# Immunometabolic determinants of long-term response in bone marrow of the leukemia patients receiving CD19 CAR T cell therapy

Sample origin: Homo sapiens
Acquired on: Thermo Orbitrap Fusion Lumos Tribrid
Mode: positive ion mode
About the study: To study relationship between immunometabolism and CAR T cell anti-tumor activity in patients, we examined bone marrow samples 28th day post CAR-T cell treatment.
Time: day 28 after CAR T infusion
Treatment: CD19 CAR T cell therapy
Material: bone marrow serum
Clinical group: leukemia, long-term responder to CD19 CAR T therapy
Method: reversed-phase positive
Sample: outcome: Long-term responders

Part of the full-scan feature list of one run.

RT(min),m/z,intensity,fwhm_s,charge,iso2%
8.25,199.1693,6.8e5,38,-,-
8.26,315.1342,4.1e6,3,-,-
8.26,1233.2804,1.2e6,8,-,-
8.26,169.9773,1.1e6,30,-,-
8.26,1337.6091,8.8e5,5,-,-
8.27,214.2529,1.3e6,5,-,-
8.27,662.4688,9.6e5,5,-,-
8.27,618.4423,8.8e5,6,-,-
8.27,1162.5281,7.5e5,6,-,-
8.28,706.4946,9.9e5,6,-,-
8.29,750.5206,9.9e5,6,-,-
8.29,1087.6242,8.4e5,5,-,-
8.29,284.9613,2.0e6,3,-,-
8.29,257.2264,1.7e6,2,-,-
8.29,214.1801,1.6e6,5,-,-
8.29,1142.4641,9.6e5,5,-,-
8.31,412.2847,2.3e6,2,-,-
8.31,286.9584,2.0e6,3,-,-
8.31,516.3558,6.8e5,6,-,-
8.31,342.2638,2.6e6,3,-,-
8.32,414.3006,5.6e6,2,1,-
8.32,432.3110,2.3e6,2,-,-
8.32,583.2551,1.6e6,2,-,-
8.32,450.3198,1.5e6,3,-,-
8.33,230.2481,3.9e6,2,-,-
8.33,525.3299,1.8e6,5,-,-
8.33,622.2707,1.1e6,3,-,-
8.33,1086.8708,9.3e5,3,-,-
8.37,290.2693,4.3e6,3,-,-
8.38,308.1359,4.4e6,3,-,-
8.38,302.1966,9.0e5,7,-,-
8.39,616.1771,2.3e6,2,-,-
8.39,646.4163,1.9e6,4,1,-
8.39,701.3376,1.4e6,2,-,-
8.39,899.3509,1.2e6,2,-,-
8.39,399.3260,1.1e6,4,-,-
8.39,1242.2095,7.9e5,5,-,-
8.39,417.3368,7.2e5,4,-,-
8.40,381.3154,1.8e6,4,-,-
8.40,1159.6638,1.1e6,2,-,-
8.40,1159.8627,9.0e5,5,-,-
8.40,1087.0519,7.4e5,3,-,-
8.41,315.1342,3.8e6,3,-,-
8.41,246.1523,8.0e5,3,-,-
8.42,261.1098,9.5e5,2,-,-
8.43,694.4160,9.4e5,2,-,-
8.44,516.3167,2.4e6,3,-,-
8.44,359.1697,1.2e6,2,-,-
8.46,442.3164,1.7e6,2,-,-
8.46,1242.3526,1.0e6,4,-,-
8.47,239.1827,1.0e6,42,-,-
8.47,479.3377,7.0e5,6,2,-
8.48,545.3769,7.6e5,7,2,-
8.49,478.3162,3.5e6,2,-,-
8.49,214.2530,1.3e6,2,-,-
8.50,601.2657,3.8e6,2,1,-
8.50,299.1392,1.1e6,3,-,-
8.50,295.1703,8.9e5,35,-,-
8.50,368.2794,4.1e6,2,-,-
8.50,392.2795,1.5e6,3,-,-
8.50,720.5102,7.3e5,7,-,-
8.50,764.5357,7.2e5,6,-,-
8.50,808.5644,6.9e5,6,-,-
8.51,605.2367,1.2e6,3,-,-
8.51,125.9862,9.6e5,30,-,-
8.52,178.2881,1.2e6,3,-,-
8.53,436.3058,1.6e6,2,-,-
8.55,211.1328,8.6e5,5,-,-
8.55,526.3135,7.3e5,2,-,-
8.58,421.1495,2.9e6,5,1,-
8.59,278.1387,8.7e5,5,-,-
8.59,1159.4618,7.0e5,7,-,-
8.61,488.2125,4.4e6,5,1,-
8.61,493.1680,3.0e6,4,1,-
8.61,435.1649,2.4e6,3,-,-
8.61,468.2719,1.6e6,2,-,-
8.61,468.3318,7.2e5,4,-,-
8.61,403.1387,7.1e5,3,-,-
8.62,492.3319,1.6e6,2,-,-
8.62,126.1364,1.2e6,87,-,-
8.63,599.2165,5.1e6,2,-,-
8.63,615.1866,4.9e6,2,-,-
8.63,414.3005,4.3e6,6,1,-
8.63,235.1331,3.2e6,3,-,-
8.63,380.0553,2.8e6,3,-,-
8.63,380.0807,2.7e6,3,1,-
8.63,325.1024,2.6e6,2,-,-
8.63,518.3220,2.4e6,3,1,-
8.63,544.3376,1.7e6,3,-,-
8.63,300.1121,1.5e6,2,-,-
8.63,360.1119,9.9e5,4,-,-
8.63,135.0440,8.7e5,2,-,-
8.63,384.0922,7.8e5,2,-,-
8.64,534.3166,3.0e6,3,1,-
8.64,376.0843,2.0e6,3,-,-
8.64,201.0729,1.4e6,3,-,-
8.64,451.2305,1.3e6,3,-,-
8.65,211.1692,9.1e5,5,-,-
8.65,175.1483,7.3e5,4,-,-
8.66,250.1778,3.0e6,5,-,-
